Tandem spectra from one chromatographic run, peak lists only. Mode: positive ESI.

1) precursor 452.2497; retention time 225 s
97.0572:96 99.0944:138 101.1231:65 113.0979:126 123.1289:96 157.1049:99 322.2578:71 388.2997:626 393.2325:88 395.1831:281 396.1551:862 406.4469:101 416.3440:87 417.2762:83 433.4306:200 434.2890:999 435.2661:324 443.8856:98

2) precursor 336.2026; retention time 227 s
113.1197:42 115.1387:73 123.1016:54 131.1678:58 157.1039:59 222.1864:63 248.2991:70 276.1971:131 277.2382:51 278.2407:98 285.2112:73 290.2900:73 294.2991:64 300.3402:123 301.1396:96 308.2268:60 318.2484:999 319.2704:501

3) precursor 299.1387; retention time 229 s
169.0767:66 193.2500:52 199.1209:419 211.0802:128 221.1786:48 225.2349:106 235.2232:70 239.2445:143 243.2607:70 253.2253:352 257.1674:101 263.2352:136 271.2114:58 281.1775:999 282.1858:41

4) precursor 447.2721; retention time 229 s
97.0884:105 99.0329:133 109.0867:121 113.0496:124 115.1168:130 123.1033:95 141.0460:106 157.0350:153 169.0518:226 204.1188:100 318.1548:300 371.1779:121 392.1599:114 397.1721:112 413.3264:278 429.3555:100 430.3802:384 431.2430:999

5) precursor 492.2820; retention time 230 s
111.1061:144 113.1308:169 123.0222:243 139.0172:95 157.0609:237 319.2958:128 362.2789:396 415.3247:113 417.2371:98 425.2900:108 429.4033:96 432.2251:330 456.7557:139 457.4063:364 473.5742:221 474.4338:999 475.3095:998 483.7173:126

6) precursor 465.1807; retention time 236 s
387.2063:600 409.1019:472 433.1792:999 447.3192:53

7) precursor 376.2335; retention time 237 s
97.0588:124 99.0536:393 101.1019:52 111.1031:58 113.0969:93 115.1303:67 123.1616:87 127.1208:48 141.1579:54 157.0388:629 169.0927:72 171.1279:53 299.0799:97 321.0799:99 325.1615:46 341.1232:438 358.3543:255 359.1698:999

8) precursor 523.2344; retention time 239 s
279.1524:201 293.1945:126 309.2210:136 323.1469:192 335.2409:248 351.3001:160 365.1447:150 393.1956:389 407.2803:143 409.3063:241 423.2563:177 435.2465:269 463.1871:672 465.1681:999 477.1195:170 504.5027:335 505.3649:780 506.3350:223

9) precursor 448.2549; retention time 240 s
97.1332:129 99.1378:143 109.1199:122 113.1026:114 115.0681:120 123.0649:134 141.0855:104 157.1348:130 169.1326:250 204.1185:93 318.2012:370 371.2939:119 381.3497:87 392.1730:307 413.2458:340 429.5029:104 430.3858:386 431.2750:999

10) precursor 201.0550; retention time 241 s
141.1867:72 143.1705:42 159.1233:94 160.0397:999 173.1176:137 183.1483:209

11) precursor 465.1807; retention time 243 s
387.1694:631 409.0863:413 433.1237:999

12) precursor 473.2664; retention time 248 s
123.1481:76 230.2477:264 267.2029:130 269.1090:74 283.1888:98 325.1541:72 341.1450:107 343.1524:177 385.2061:97 399.1844:87 413.1896:156 415.2438:134 417.2458:131 427.3291:76 437.2486:211 438.2872:132 455.1966:999 456.2512:495

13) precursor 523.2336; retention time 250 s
265.2732:56 279.1306:89 291.1474:58 337.3631:58 365.3260:60 379.4095:52 393.3455:103 407.2203:54 409.2400:79 435.2490:135 463.3526:186 465.2697:999 477.4210:60 487.5045:101 491.4216:62 504.5751:115 505.3884:336 506.3835:91

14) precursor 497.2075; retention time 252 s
197.1080:128 401.2798:437 419.2511:999 440.1714:42 441.1969:54 447.1880:235 465.2471:598 479.2715:304

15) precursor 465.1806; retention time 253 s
387.2068:616 409.1074:580 433.1846:999

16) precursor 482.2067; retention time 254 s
419.2592:41 421.2533:59 422.1566:49 423.2250:59 447.3564:60 463.4384:112 464.4506:370 465.2190:999 473.6513:70

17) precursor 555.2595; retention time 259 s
425.2896:78 465.3611:57 467.2847:41 495.3653:50 497.1665:999 537.4001:99 538.4005:40 546.7502:115

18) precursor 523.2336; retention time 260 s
393.2484:76 409.2080:49 463.3914:79 465.2186:999 505.3893:89

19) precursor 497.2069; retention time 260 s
197.0646:132 401.2263:420 419.2021:999 441.1418:51 447.1659:228 465.1927:586 479.2069:302

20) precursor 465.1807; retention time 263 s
387.1959:636 409.1272:534 433.1633:999

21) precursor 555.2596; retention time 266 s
425.2457:66 465.3586:74 466.3102:41 495.2711:44 497.2314:999 537.5686:81 546.9977:72

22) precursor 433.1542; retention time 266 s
321.0432:194 347.1691:47 377.1125:999

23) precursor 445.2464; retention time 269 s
237.1807:84 253.2879:113 255.2494:109 313.2174:92 315.1866:144 333.2513:83 341.1736:74 357.1223:109 385.1423:189 387.2616:89 399.2797:120 409.1590:218 410.1857:76 426.3783:139 427.3244:999 428.2123:717 429.0589:324 436.8468:246

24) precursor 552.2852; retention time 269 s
465.2142:999 534.4184:62 535.4528:62

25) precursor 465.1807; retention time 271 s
387.2223:640 409.1361:264 433.2076:999

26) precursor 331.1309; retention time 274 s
83.0730:86 101.0536:45 175.0387:638 181.1288:62 227.0862:84 231.0686:388 275.0537:999 313.1868:99

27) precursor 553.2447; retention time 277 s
309.2222:50 439.1750:48 465.2846:143 493.3477:59 494.4111:58 495.2672:999 496.2201:809 535.3249:76 536.2724:58

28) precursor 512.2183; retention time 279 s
311.3314:84 312.3181:44 381.3110:48 382.2596:83 397.1291:45 423.3136:50 434.2190:52 451.0235:66 452.2187:80 467.2391:86 476.4354:55 477.3052:97 480.0030:43 493.3561:83 494.3326:318 495.2923:999 503.3065:247 503.9639:70

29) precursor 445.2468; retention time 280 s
203.1167:51 259.2548:57 267.2564:64 269.1569:148 298.3117:69 313.1954:85 325.2874:97 346.3399:69 347.1528:67 357.2333:91 385.3932:205 409.1470:69 415.3846:141 427.3124:999 428.3951:290 429.3920:156 437.0908:74 439.5390:51

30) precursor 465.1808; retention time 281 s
369.2462:49 387.2652:688 409.1690:763 433.2014:999 447.3227:109

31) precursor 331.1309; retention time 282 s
83.0939:102 101.0724:43 175.0072:663 181.1248:50 227.1087:85 231.0839:403 275.0779:999 313.1453:60

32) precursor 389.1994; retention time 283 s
332.1342:289 333.1367:999 389.1976:392

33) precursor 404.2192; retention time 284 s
97.1278:47 123.1131:70 125.0877:41 327.0873:68 330.1404:62 369.2692:134 385.3658:52 386.4630:267 387.1965:999

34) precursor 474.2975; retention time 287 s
123.1402:79 169.0992:49 255.2369:45 387.2999:78 397.3260:72 399.3016:42 414.4639:64 439.1757:374 455.3775:68 456.4312:241 457.2505:999 474.3029:298

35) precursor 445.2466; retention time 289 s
170.8244:84 255.2120:60 267.1995:73 271.1900:96 287.2601:76 313.0625:115 341.2555:73 357.3063:93 381.3732:68 385.0750:153 389.2737:87 399.3658:91 409.2914:191 410.2311:65 427.2655:999 428.2954:695 429.1841:236 436.8337:376

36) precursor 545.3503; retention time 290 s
245.1082:108 283.1797:81 355.1866:81 415.2987:235 457.1850:140 468.7503:168 471.3562:82 485.1177:368 487.2867:174 499.1661:80 501.1601:117 509.3847:242 510.3261:304 513.3921:98 526.2971:123 527.4111:999 528.3908:757 536.6290:105

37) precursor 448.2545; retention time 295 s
97.0251:130 99.1233:156 109.0588:110 113.0140:115 115.0697:141 157.0220:130 169.0754:213 318.1874:271 353.2130:114 354.1999:117 371.2165:122 391.1766:204 392.2029:237 413.3007:303 429.3662:171 430.3364:392 431.1855:875 448.2558:999

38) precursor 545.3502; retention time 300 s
229.2409:99 341.2182:111 355.3066:109 413.2010:112 415.2880:256 455.3369:146 457.2770:186 469.2916:107 485.0558:288 486.0362:89 487.2438:267 489.2688:97 509.3018:156 510.3258:238 526.5738:161 527.3218:999 528.2750:632 536.5870:87

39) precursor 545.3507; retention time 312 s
342.2267:127 403.1248:112 415.2649:169 441.3279:172 450.4693:97 457.1790:166 463.3961:98 468.5083:265 471.1331:118 484.7646:283 486.5819:153 487.4384:207 489.1448:349 499.4208:159 501.2296:154 510.3799:233 527.2656:999 528.3524:799

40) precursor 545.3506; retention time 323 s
209.1381:114 299.8730:144 309.3134:88 329.0780:106 359.4274:97 397.3750:145 415.3661:140 456.7661:86 485.4372:329 487.4952:116 498.0594:108 509.3871:168 510.4541:218 526.2963:168 527.4453:488 528.4255:332 536.2484:999 537.0193:148

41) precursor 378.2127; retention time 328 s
95.0845:127 99.1092:583 101.0755:243 111.1310:314 113.1505:395 115.0671:410 123.1069:306 141.0940:232 142.1135:116 157.0403:347 248.1416:297 262.2969:142 318.2619:204 322.1641:210 343.2197:217 359.2717:132 360.2399:999 361.1339:934

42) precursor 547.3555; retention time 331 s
255.1275:56 357.3149:53 387.2489:59 417.3722:173 435.2118:51 449.2974:65 459.2243:135 471.1353:54 487.3926:203 488.3514:56 489.3567:126 503.4044:69 511.3949:146 512.4212:115 528.5337:92 529.4373:999 530.3687:729 538.6393:65

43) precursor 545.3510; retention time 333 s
197.0893:77 272.2504:365 273.3122:999 274.3282:122 283.1752:84 343.1372:78 357.2440:80 415.2489:224 431.4558:93 457.3866:118 460.1047:99 471.5001:88 479.3374:85 485.3608:133 487.2393:145 509.6563:120 527.3011:340 528.4257:378

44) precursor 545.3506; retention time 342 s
184.1111:73 195.1447:63 273.2741:999 274.3255:145 313.2871:71 371.3299:101 377.2239:97 403.3476:78 415.3075:96 446.5385:76 485.4440:69 487.4669:175 499.4789:79 500.1549:76 501.4023:144 510.4012:132 527.4260:547 528.3882:373

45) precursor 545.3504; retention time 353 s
246.1153:126 255.1464:308 257.2370:141 261.2632:171 299.1305:147 355.3962:175 375.3652:191 383.3545:197 415.2744:228 485.1151:206 487.2798:219 489.3568:126 501.2106:139 509.4503:289 510.3800:323 527.4426:999 528.3096:385 539.9925:238

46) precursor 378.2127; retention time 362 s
96.9858:555 99.0146:651 101.1105:377 111.0522:248 113.1335:379 115.0967:466 123.0705:337 141.0733:393 142.1268:191 157.0366:485 248.2122:252 318.1272:290 321.2670:325 322.2395:492 343.2049:235 359.3129:237 360.2550:982 361.2340:999

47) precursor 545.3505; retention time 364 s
126.0649:138 142.1422:147 179.1762:176 299.0580:170 311.1921:166 355.2094:227 369.3223:132 377.2206:530 425.4190:136 457.2725:151 480.0352:134 487.2590:281 499.3577:183 510.2514:311 526.3488:617 527.2684:813 528.2764:999 543.3900:155

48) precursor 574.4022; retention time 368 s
225.1133:90 401.3940:99 445.2684:116 446.7548:83 479.4458:100 481.1326:705 481.8449:134 487.3075:170 497.4745:94 499.1957:94 515.4583:84 523.3940:148 539.3409:671 555.6092:127 556.5017:489 557.3517:999 565.3071:270 574.4020:655

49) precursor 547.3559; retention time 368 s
363.3041:103 364.3756:61 417.1750:232 447.2361:80 451.4727:126 452.5119:60 459.3442:131 485.5465:68 487.3726:392 488.3298:111 489.3204:153 501.4727:87 503.4358:74 512.2697:106 517.2685:64 529.2513:999 530.4000:678 538.4934:200

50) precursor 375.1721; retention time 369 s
263.0472:450 319.1099:999 375.1727:590

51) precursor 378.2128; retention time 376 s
97.1091:411 101.0483:254 111.1384:262 115.1221:333 123.1561:342 141.1144:226 142.1577:114 155.1938:100 157.0370:413 171.0396:108 248.1753:309 303.1847:87 318.2491:240 334.3759:93 343.2480:119 359.3282:154 360.2869:999 361.1804:723

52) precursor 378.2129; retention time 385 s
97.0524:357 99.1221:569 101.1377:344 111.0843:256 113.0622:255 115.1386:401 123.1281:209 141.1647:270 155.0470:112 157.0489:427 231.2271:101 248.1916:303 290.3415:98 318.2402:148 343.2968:274 359.3158:271 360.3073:999 361.2173:806

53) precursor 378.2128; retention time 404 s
97.1048:320 99.0892:387 101.0703:184 113.1306:242 115.1475:316 123.1271:159 137.1198:140 141.1685:212 157.0808:363 195.0809:111 248.2118:273 318.1732:162 332.2915:111 342.1529:244 343.2236:179 359.3531:172 360.3351:999 361.3238:732

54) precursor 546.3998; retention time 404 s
104.1070:399 105.1103:124 133.0861:44 184.0737:999 185.0775:312 186.0780:237 528.3358:85

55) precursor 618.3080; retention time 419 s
502.3516:45 558.3369:999 562.3188:80 583.4310:68 599.5267:40 600.5496:94 601.3947:112

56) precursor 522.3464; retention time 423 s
184.0649:128 185.1054:51 461.2490:442 462.2018:50 468.4064:53 485.4597:76 486.4243:111 503.4568:216 504.3638:999 505.3011:108 513.5464:48

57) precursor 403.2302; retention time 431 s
273.2123:58 283.2993:248 284.3020:74 291.2951:57 329.1675:999 343.3198:94 357.4052:55 359.1953:42 361.3301:103 367.1571:79 385.3371:500 386.2415:168

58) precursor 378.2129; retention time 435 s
97.0510:280 99.0339:461 101.1059:192 111.1272:238 115.1528:306 123.1200:200 139.1666:115 141.1540:151 155.0952:82 157.1306:287 248.2690:302 290.1961:67 318.1889:138 320.3409:84 343.2612:168 359.3956:201 360.3476:999 361.1970:645

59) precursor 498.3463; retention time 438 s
184.0352:856 185.0682:357 186.0610:196 478.5456:56 479.4098:632 480.3694:999

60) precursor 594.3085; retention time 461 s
184.0998:112 475.2419:105 478.3018:102 534.2991:999 535.2647:311 575.5376:112 576.5013:192 577.3152:94

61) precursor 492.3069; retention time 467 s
146.9821:257 346.3340:155 431.1882:12 448.2823:30 492.3084:999

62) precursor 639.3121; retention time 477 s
393.0873:52 394.0906:85 395.0927:65 526.1853:169 527.1879:296 582.2476:302 583.2505:999 639.3130:160

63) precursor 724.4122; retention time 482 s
535.3632:182 550.5623:201 574.5128:339 594.3366:292 618.0068:337 635.6132:228 638.4970:292 664.5340:371 665.6250:179 666.5204:274 674.9858:187 675.7580:192 689.5764:379 690.5374:263 705.7298:612 706.5885:999 707.5475:820 716.0850:268

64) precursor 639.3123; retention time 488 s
393.0876:43 394.0904:76 395.0925:70 526.1848:148 527.1874:326 582.2468:227 583.2502:999 639.3120:170

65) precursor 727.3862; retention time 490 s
369.1824:89 557.2075:48 613.2704:352 614.2744:44 669.3327:999 670.3372:161 727.3870:394

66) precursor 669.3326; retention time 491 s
181.0268:250 189.0319:41 227.0479:41 245.0948:85 283.1107:140 313.1213:352 369.1839:999 370.1875:135 501.1459:43 557.2091:511 558.2116:100 613.2719:752 614.2753:170 669.3344:277

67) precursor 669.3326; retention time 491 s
369.2936:118 557.3101:109 613.3565:999

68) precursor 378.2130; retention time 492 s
95.0841:144 97.0782:392 99.1313:567 101.0876:212 111.1320:206 113.1273:307 115.1114:407 123.1170:261 141.1301:245 157.0631:366 195.1718:271 196.1633:149 248.1248:289 318.2577:188 343.2224:291 359.3960:213 360.3066:980 361.2346:999

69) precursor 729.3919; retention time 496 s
669.3090:53 670.3875:414 671.4412:999

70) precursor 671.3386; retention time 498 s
181.0263:227 182.0302:53 245.0937:68 283.1100:87 284.1130:77 313.1205:222 314.1241:208 315.1262:83 369.1830:557 370.1868:826 371.1892:418 557.2097:101 558.2107:444 559.2131:451 613.2676:86 614.2733:753 615.2767:999 671.3394:542

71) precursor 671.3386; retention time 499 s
369.2134:46 370.2522:58 558.2388:47 559.2603:40 613.4885:142 614.4305:999 615.3068:726

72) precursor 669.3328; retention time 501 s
181.0265:216 245.0944:76 283.1101:124 313.1206:329 369.1833:999 501.1453:44 557.2081:541 613.2706:801 669.3329:325

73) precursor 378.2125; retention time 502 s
85.1089:138 99.0708:688 101.0709:332 111.1485:189 113.1447:302 115.0745:429 123.1132:275 141.1037:219 157.0729:451 169.0635:134 195.2442:206 248.1132:362 318.2619:495 319.2387:792 343.1878:306 359.3093:170 360.2879:999 361.1968:906

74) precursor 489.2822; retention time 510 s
237.2290:136 265.2697:94 275.2430:86 283.2806:74 319.1562:65 359.2138:94 401.1259:160 407.3126:91 429.2063:175 431.3197:160 443.3616:71 445.4213:147 453.5418:121 454.3819:71 470.4679:138 471.4031:999 472.3351:356 480.8723:412

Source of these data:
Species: Homo sapiens
Mass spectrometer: LTQ Velos ETD
Clinical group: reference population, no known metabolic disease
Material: blood plasma
Method: LC-MS/MS lipidomics positive mode
Dataset: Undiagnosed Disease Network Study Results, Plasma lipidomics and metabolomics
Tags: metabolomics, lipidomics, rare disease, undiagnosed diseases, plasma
